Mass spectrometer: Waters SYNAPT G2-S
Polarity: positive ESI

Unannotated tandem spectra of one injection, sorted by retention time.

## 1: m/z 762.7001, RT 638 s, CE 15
89.0599 57
184.0725 82
402.2347 37
500.6122 33
550.9998 33
640.8010 31
660.0124 48
689.4528 42
695.9476 32
736.2749 57
736.8334 52
744.0098 34
745.0244 58
750.8465 31
753.1415 100
753.7767 38
756.0358 32
759.4011 37

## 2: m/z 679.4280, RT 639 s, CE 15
359.7070 14
417.2537 17
494.3091 15
587.3706 14
615.8762 14
648.4301 14
650.9082 19
651.2385 12
651.7220 16
655.6187 13
664.1691 18
665.7979 13
667.7408 12
667.8199 15
668.2495 18
668.4203 13
669.4061 12
679.4297 100

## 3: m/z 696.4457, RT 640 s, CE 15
481.9672 63
577.6829 72
581.3586 75
602.7006 66
636.3914 100
643.4147 63
656.2482 78
657.9891 84
657.9992 52
665.0802 72
667.2650 76
670.7195 98
672.5823 60
676.6842 55
678.8752 55
680.5269 86
684.2236 51
686.0154 53

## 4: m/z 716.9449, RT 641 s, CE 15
89.0598 54
430.2725 40
464.2757 39
469.2808 47
559.1682 50
567.8195 42
609.1083 43
631.2657 39
665.5933 100
679.4256 44
686.6437 45
689.5906 44
696.4201 39
699.4510 71
705.9222 56
707.9329 40
708.5207 43
716.9423 81

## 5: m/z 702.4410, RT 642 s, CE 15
418.2556 31
475.2836 32
548.3338 29
579.3619 31
592.3372 29
651.4113 31
654.7597 33
660.2378 34
666.4128 32
671.0356 40
672.4167 32
677.2471 50
677.5169 31
688.2007 30
688.4298 36
691.6305 38
693.0963 34
702.4330 100

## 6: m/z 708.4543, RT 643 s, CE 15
491.1185 68
527.9872 73
568.6931 66
644.8102 51
673.8755 51
677.5334 54
683.1392 59
684.9268 54
689.2808 56
690.4575 51
697.1064 52
697.2496 55
697.6495 68
698.4427 64
699.2337 63
699.3645 68
701.1467 60
708.4551 100

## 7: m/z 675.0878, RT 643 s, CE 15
482.2936 61
521.7179 49
541.2151 51
563.4720 70
584.1606 47
619.4147 49
642.5380 54
646.2397 75
648.2522 55
654.9759 59
660.0184 48
663.4091 71
664.8132 53
665.4150 92
665.7470 51
665.8489 61
672.4101 49
675.0948 100

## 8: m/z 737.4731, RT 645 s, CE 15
89.0598 33
485.2946 34
597.1584 37
651.7211 33
674.4144 36
680.7592 42
692.7951 45
695.8254 59
698.4228 41
709.8065 42
709.9399 36
710.1199 35
714.0081 100
714.3099 43
717.5690 37
727.0457 47
729.1381 34
737.4819 73

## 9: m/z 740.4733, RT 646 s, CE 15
213.1099 53
420.0123 56
536.0506 75
592.7186 53
629.3286 66
655.9990 64
656.4246 54
674.9280 85
698.9123 57
708.8513 59
709.0558 56
709.2519 52
709.5128 95
712.7794 75
728.4404 85
728.7803 53
730.9667 95
731.2832 100

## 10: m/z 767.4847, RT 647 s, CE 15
89.0607 14
277.1624 14
425.9240 13
512.0501 13
572.5617 20
619.1827 22
661.6706 16
709.2596 16
714.5334 13
720.4523 29
733.5845 12
742.6996 12
748.8032 13
755.4768 16
755.6685 18
762.7508 15
767.4760 100
767.4915 55

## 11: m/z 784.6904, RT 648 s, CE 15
184.0735 100
474.7944 17
603.5762 16
714.4550 16
724.4499 30
741.4575 19
747.8738 16
750.9348 19
756.8647 15
760.0441 20
762.2262 15
770.6833 19
771.2685 16
773.5084 17
773.6767 16
775.1432 15
779.9942 17
784.6929 36

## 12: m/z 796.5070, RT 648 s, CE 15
446.7750 9
461.2791 10
493.5062 12
587.1943 9
692.8427 12
703.8344 9
730.5693 9
735.2730 11
745.9700 9
753.1191 11
755.7277 14
760.1453 9
764.6866 9
765.4971 9
783.0707 11
784.6924 17
794.8296 9
796.5049 100

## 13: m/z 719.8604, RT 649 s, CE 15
89.0600 47
557.3436 77
638.7916 55
650.6974 56
679.4262 56
682.8405 48
687.0596 100
687.5834 56
688.5777 62
691.6527 84
694.8448 49
708.8586 60
709.0466 85
710.4549 61
711.5781 59
713.4432 72
717.1793 71
719.8596 58

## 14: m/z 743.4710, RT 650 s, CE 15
89.0596 36
450.4608 32
549.3237 28
552.1033 28
579.3512 26
607.3646 43
616.7598 30
650.7533 29
661.4018 29
670.4415 28
712.2372 27
731.4614 30
731.7838 41
731.9578 30
732.4620 69
732.8552 36
733.9547 29
743.4620 100

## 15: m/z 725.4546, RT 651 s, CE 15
103.0772 38
440.9537 63
510.6607 43
571.3406 36
607.5115 40
616.0422 38
631.3807 39
667.8109 33
683.0220 39
684.9260 42
696.7730 56
699.4337 36
703.6887 41
714.1220 47
714.6059 41
716.5440 31
723.6034 39
725.4441 100

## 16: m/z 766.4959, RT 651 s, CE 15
89.0606 62
389.2439 77
398.2418 67
483.7023 71
724.1688 68
732.8566 65
733.0622 97
734.8523 66
737.4730 60
738.4745 73
738.6364 62
744.7139 71
747.1779 61
753.8583 79
755.2905 100
756.0657 64
757.4660 89
766.4856 88

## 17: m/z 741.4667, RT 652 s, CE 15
469.4742 11
533.3163 10
546.3310 16
553.8712 9
580.3349 12
606.9746 22
662.0792 10
673.8719 14
686.0711 12
716.1155 9
720.1563 21
724.2724 11
729.4537 13
729.4722 18
730.0740 12
732.8054 12
738.9698 9
741.4615 100

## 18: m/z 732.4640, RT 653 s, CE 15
468.2823 15
542.4393 22
562.8347 17
650.9109 16
659.2104 17
680.4266 16
687.6864 18
699.2668 30
701.5277 18
705.9664 29
719.2019 21
720.4614 15
721.5709 17
723.7738 16
723.9495 17
724.3392 20
727.7885 16
732.4540 100

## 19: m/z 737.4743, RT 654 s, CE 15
441.2838 89
559.4401 53
606.4929 58
666.9127 52
667.0223 74
693.8276 55
697.4341 73
712.0795 52
716.1921 60
722.0018 54
722.4606 59
723.0648 73
724.0547 89
724.1138 70
724.7972 59
728.4500 57
735.9698 71
737.4637 100

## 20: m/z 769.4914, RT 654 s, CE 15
404.9975 59
492.7094 53
503.5508 73
640.0129 51
654.2314 95
664.9446 49
706.4276 56
721.4587 59
727.9766 66
734.5959 63
735.4496 59
740.7341 53
743.9127 48
749.8643 75
755.8750 100
758.8649 49
767.8853 61
769.4880 59

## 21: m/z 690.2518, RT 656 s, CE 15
59.0484 61
424.7498 70
508.8084 61
509.3009 62
540.8426 61
544.7465 75
572.6947 96
590.0544 59
658.8781 61
662.2102 63
667.4219 86
668.0724 59
675.9326 76
680.0983 99
680.8088 59
682.2647 70
682.4329 100
686.7813 91

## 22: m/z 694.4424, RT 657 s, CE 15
133.0843 33
344.1986 38
516.0057 29
549.8558 31
586.8613 30
652.0544 34
655.6653 35
662.7982 33
676.0173 39
679.6701 49
679.7552 43
680.0084 28
682.6328 54
684.7605 43
686.2822 43
686.9554 31
690.4323 39
694.4396 100

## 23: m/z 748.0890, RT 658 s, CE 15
215.1287 45
489.6934 43
653.6220 62
691.1736 42
693.4493 39
700.4431 44
709.1897 39
709.4485 79
709.8721 59
717.7552 67
720.4380 46
720.6997 43
724.4581 47
733.1292 100
734.4728 52
735.4507 58
738.4664 65
739.4526 39

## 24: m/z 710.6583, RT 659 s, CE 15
89.0604 100
508.3055 97
555.3616 63
561.3591 84
585.1523 66
591.9568 89
656.1390 94
657.3959 83
672.9155 76
682.4180 62
695.2552 97
699.2758 79
699.6362 100
701.7650 89
702.1068 97
708.4212 66
709.0466 62
709.1530 97

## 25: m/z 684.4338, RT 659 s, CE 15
238.1945 20
301.8551 21
455.2658 21
472.2827 20
500.3063 29
546.4894 24
563.7407 23
626.1307 23
630.5889 20
638.2178 31
643.0374 38
644.4557 20
648.6705 21
663.0789 38
671.2679 22
671.4227 30
673.8369 34
684.4420 100

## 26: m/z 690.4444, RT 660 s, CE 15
89.0609 100
359.2026 76
449.3051 76
460.2792 64
491.2824 63
525.3317 61
540.1346 88
581.6161 72
606.7837 61
630.8766 77
659.6539 63
661.2572 68
662.9192 80
664.9183 80
665.2759 59
677.5908 74
680.1335 97
680.4268 59

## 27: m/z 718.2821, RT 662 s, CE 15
421.2486 53
520.3156 40
571.3635 50
591.6161 56
593.3740 48
604.9409 40
634.8453 44
668.3987 50
670.6093 47
672.9932 40
689.5668 39
696.9312 56
700.5507 58
702.9330 54
706.6339 40
716.4571 48
716.6196 100
716.7773 55

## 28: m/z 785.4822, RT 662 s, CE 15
184.0708 55
184.0755 86
415.0129 47
595.8706 50
624.5950 56
676.0932 80
728.6269 60
737.9140 52
749.6618 48
752.4906 58
752.8868 52
754.9088 80
755.4634 57
757.3221 53
774.9955 62
777.1940 62
783.1666 54
785.4710 100

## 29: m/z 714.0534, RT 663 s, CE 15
89.0600 59
435.2686 52
462.2686 48
509.5674 67
524.7125 45
597.0564 60
611.8843 100
619.6341 55
655.5680 51
671.2736 87
694.5411 51
695.5827 55
701.8618 46
701.8829 49
702.4138 52
704.2627 52
704.6064 58
711.9869 77

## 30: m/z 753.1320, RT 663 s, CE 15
352.3433 67
434.7634 55
447.2740 63
513.3086 53
532.3422 50
682.7891 57
693.4324 67
716.4434 63
721.9574 57
725.9579 100
726.2667 52
728.9489 88
737.9127 49
741.2842 85
743.3011 57
743.3257 70
749.0214 50
753.1224 49

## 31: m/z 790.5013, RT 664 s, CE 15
151.0821 57
407.9155 55
497.9749 55
659.4121 61
706.2436 61
719.4968 45
745.5732 47
764.2903 100
765.6501 47
769.1224 67
773.3405 78
779.0792 53
779.4974 63
780.4053 55
780.4921 53
782.1761 71
788.6592 51
790.5016 54

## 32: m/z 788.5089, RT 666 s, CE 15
552.6865 14
624.8914 18
669.8610 11
675.2500 12
737.2975 12
743.7848 12
756.6592 11
758.6509 12
759.0622 11
760.3820 11
761.2946 12
764.0406 13
764.1749 12
766.3709 12
770.4700 12
783.2333 11
783.4792 13
788.5067 100

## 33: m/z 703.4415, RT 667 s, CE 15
480.8055 21
519.3294 21
536.3438 20
582.5012 19
584.1617 20
588.6506 28
633.0399 22
646.8181 23
664.4229 19
668.0162 20
673.5580 21
675.6097 20
679.9253 15
691.8312 19
691.9348 18
692.4342 27
694.9791 16
703.4490 100

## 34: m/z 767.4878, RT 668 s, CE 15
440.2742 22
477.0359 20
574.5478 23
604.7693 26
716.9639 23
720.4573 21
728.4547 23
733.7894 25
735.4620 18
738.6502 20
745.9620 26
749.7151 32
749.9543 20
755.4585 19
758.0259 20
758.3010 23
759.7803 20
767.4774 100

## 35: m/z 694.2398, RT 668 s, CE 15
387.9023 46
403.9159 43
406.7502 77
470.2911 41
563.3551 35
618.7946 39
621.1541 46
635.4103 42
655.1407 35
655.8259 33
660.9055 51
665.9133 57
672.8893 68
681.8499 40
682.2673 42
682.4413 34
685.6250 44
692.6113 100

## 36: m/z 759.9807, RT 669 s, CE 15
184.0724 100
502.7864 30
512.5709 32
524.1330 23
547.9388 25
561.3460 61
591.3847 24
601.3773 26
603.6251 25
656.6181 23
661.6765 45
680.1613 31
701.0076 24
705.5361 23
719.1814 26
729.8615 29
733.1326 29
749.8760 27

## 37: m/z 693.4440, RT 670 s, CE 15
495.9663 85
508.8132 76
610.3789 64
626.5522 68
635.4107 61
656.0690 75
667.9302 80
670.9058 86
672.9340 68
675.6866 100
676.2895 91
677.2456 66
680.0078 61
680.2396 82
684.1007 73
684.7563 59
691.8538 82
693.4359 90

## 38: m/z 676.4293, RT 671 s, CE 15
101.0581 18
398.7349 25
421.7481 19
454.4766 24
478.9800 20
487.9769 18
516.8060 19
584.8566 26
632.6352 38
635.6570 19
653.2706 37
654.4002 27
664.6164 20
664.8108 19
665.0258 22
665.2723 26
670.6328 18
676.4335 100

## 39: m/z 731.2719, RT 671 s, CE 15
89.0595 51
551.8382 49
565.8677 65
615.9901 57
642.3788 52
643.3900 50
655.0970 52
668.6039 54
700.2714 60
701.7653 100
706.2410 49
717.5182 50
718.6264 59
719.2953 52
719.9456 51
721.9579 50
729.2705 56
729.6523 77

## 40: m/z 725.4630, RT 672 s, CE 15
407.4083 97
420.9267 30
492.3010 40
515.7357 50
559.9487 42
594.6548 60
606.3860 32
652.4263 47
668.6290 57
677.6839 35
680.3738 33
683.2238 41
693.5504 67
693.6103 34
694.9503 43
704.4462 32
719.1366 35
725.4558 100

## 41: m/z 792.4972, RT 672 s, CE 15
410.4391 46
473.1523 45
557.5212 41
610.3795 46
697.4261 42
705.4293 49
714.6442 43
721.6320 46
755.9754 43
756.7982 49
761.6972 74
761.7272 44
777.7363 47
780.8018 47
782.1004 52
784.3005 42
790.3642 47
792.5046 100

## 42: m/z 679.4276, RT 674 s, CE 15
291.8517 30
501.5528 34
607.3831 32
613.3951 42
622.4019 39
639.2028 32
651.2940 60
654.6715 35
665.6686 32
665.7253 33
667.5712 64
670.0854 34
670.1593 62
670.2446 38
670.2625 100
670.4146 40
671.4266 62
679.4330 91

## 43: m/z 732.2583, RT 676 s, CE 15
373.2246 21
377.9013 28
494.3074 20
529.3306 18
584.8656 20
594.6747 18
648.5671 17
665.7498 19
685.2359 19
685.2491 28
695.2925 20
715.1462 20
716.7017 23
717.4252 18
717.8380 20
720.6387 19
721.4665 23
732.2654 100

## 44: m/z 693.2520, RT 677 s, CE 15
133.0853 63
182.7854 49
365.2205 52
373.2155 57
452.7794 75
461.7876 100
475.2844 55
534.3214 48
546.3498 48
605.8876 77
637.2309 55
644.9810 56
663.0020 58
675.8286 56
679.6409 56
680.4319 55
685.2186 72
691.3539 65

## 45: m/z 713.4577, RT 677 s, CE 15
326.0340 55
333.9636 49
489.4624 48
534.2358 49
550.9098 48
559.8453 59
563.0120 100
591.3924 60
632.7820 49
647.3947 59
679.8360 85
684.6011 67
688.2343 48
690.1021 93
698.0501 57
698.8230 72
702.9507 48
709.4249 50

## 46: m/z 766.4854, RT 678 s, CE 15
464.6527 28
591.3699 28
614.3791 27
631.9079 33
694.4218 31
727.4124 36
735.0540 28
735.2644 28
745.9562 27
747.1685 38
749.3282 28
757.5325 34
757.6200 27
758.2449 54
759.1753 39
761.0178 27
763.0817 27
766.4958 100

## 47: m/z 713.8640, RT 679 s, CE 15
239.7339 53
508.3242 55
515.0629 54
530.9523 58
561.1735 58
562.3584 57
594.9623 53
636.1841 89
679.9212 79
685.5389 55
686.9333 67
694.4420 60
696.5527 72
699.1119 56
701.8523 59
703.9393 100
704.9473 58
711.8383 62

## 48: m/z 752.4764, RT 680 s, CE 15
637.8922 14
685.9172 13
705.7977 15
706.3663 15
710.9877 14
713.1183 14
715.9442 14
716.1953 25
721.1190 16
724.4443 18
729.6594 21
738.4652 21
741.0715 14
741.3008 16
741.8933 19
750.6645 13
750.9635 14
752.4780 100

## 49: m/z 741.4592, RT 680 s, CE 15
89.0602 77
133.0867 59
193.8510 53
420.6683 75
476.9519 67
507.3120 65
508.2974 63
540.5857 59
563.3475 72
589.1077 98
616.7361 52
669.9437 86
679.5945 75
708.7864 98
714.0931 69
731.1188 65
735.0516 68
741.4625 100

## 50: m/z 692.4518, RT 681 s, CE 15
340.2314 37
464.5312 48
471.9552 43
479.2960 60
516.3264 41
562.8418 38
586.6025 46
612.3740 60
620.4026 39
621.6689 66
651.2025 47
661.2675 52
669.1656 100
673.7845 50
678.8734 59
680.0362 67
690.4867 59
692.4420 39

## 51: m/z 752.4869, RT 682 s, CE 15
335.8771 18
510.3083 22
536.1772 30
609.3853 17
628.1340 19
649.9206 19
694.2787 22
699.1045 28
699.4283 25
721.9927 20
728.9308 24
730.2563 20
731.5977 17
732.8038 25
733.4728 17
738.2513 26
738.4906 20
752.4875 100

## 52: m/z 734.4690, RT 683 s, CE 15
315.9916 73
526.3957 61
551.1778 53
624.3275 66
680.7549 79
681.4196 43
700.2685 52
702.6399 66
705.6403 79
711.4619 58
711.9164 74
712.9490 43
718.9557 54
721.0323 44
722.8101 100
728.1671 54
729.2020 65
732.4562 54

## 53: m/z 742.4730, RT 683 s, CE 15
373.9727 64
498.5132 65
526.3177 74
571.4606 70
595.5443 64
620.2575 83
638.3997 62
690.6989 71
707.0263 73
707.7590 89
713.1950 58
714.3736 74
732.0917 60
733.1887 61
736.6696 73
738.4487 81
739.4460 63
742.4647 100

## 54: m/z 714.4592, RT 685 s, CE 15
89.0605 11
405.7361 13
408.2531 13
408.7459 11
432.7654 11
536.1443 13
577.8727 14
624.5052 11
675.6676 12
682.7375 16
682.7595 12
686.4811 13
686.9237 11
690.1027 11
697.2445 18
703.9435 15
704.2784 19
714.4556 100

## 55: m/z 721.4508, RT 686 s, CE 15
451.6789 57
560.4186 100
563.8412 66
569.8502 64
592.3631 97
616.3741 61
639.6556 56
671.9191 69
673.6964 61
685.4421 57
694.9286 90
701.9749 65
702.6062 70
706.0355 59
706.4305 62
712.2875 57
714.4362 70
716.8929 66

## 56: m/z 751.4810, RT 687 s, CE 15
185.1102 52
436.3073 52
511.3008 49
545.3388 68
546.4421 100
560.3564 49
642.4048 44
703.0828 68
726.5767 46
729.1350 43
732.9001 58
733.1705 46
734.5583 55
738.4623 97
738.9798 46
741.3434 81
743.6107 46
749.4631 61

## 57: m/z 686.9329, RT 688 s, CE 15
461.8561 35
492.8311 43
506.3329 34
511.8095 36
533.3367 44
548.5896 35
595.6328 46
595.7731 45
615.5817 48
625.1319 35
635.0548 37
640.8954 46
643.4062 42
662.6620 36
671.6937 41
673.4324 35
675.0889 42
675.4207 100

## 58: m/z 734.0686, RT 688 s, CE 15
398.2214 46
453.2860 44
461.0374 49
475.9523 55
504.3083 43
516.8152 53
525.9653 60
572.9730 52
612.3846 67
622.0139 45
633.3864 50
674.8310 67
691.4393 67
693.8348 45
703.7792 100
725.4531 43
726.1240 60
730.0139 84

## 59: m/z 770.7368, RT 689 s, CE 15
336.2017 86
380.9796 96
419.2323 83
669.7654 99
701.6782 71
705.4432 78
737.8085 84
741.2923 74
742.7985 92
744.8095 84
748.1393 100
755.8784 91
756.1468 85
756.6797 71
757.9672 79
760.3138 89
760.8080 87
761.0854 77

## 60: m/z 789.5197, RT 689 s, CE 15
456.9396 57
494.0632 58
505.2899 56
588.0312 62
651.3865 64
655.5112 54
670.9872 64
701.4388 79
713.4437 83
738.9689 68
739.4688 55
743.8786 90
755.2961 70
763.3227 60
764.2293 58
765.9974 56
776.0723 56
776.5970 100
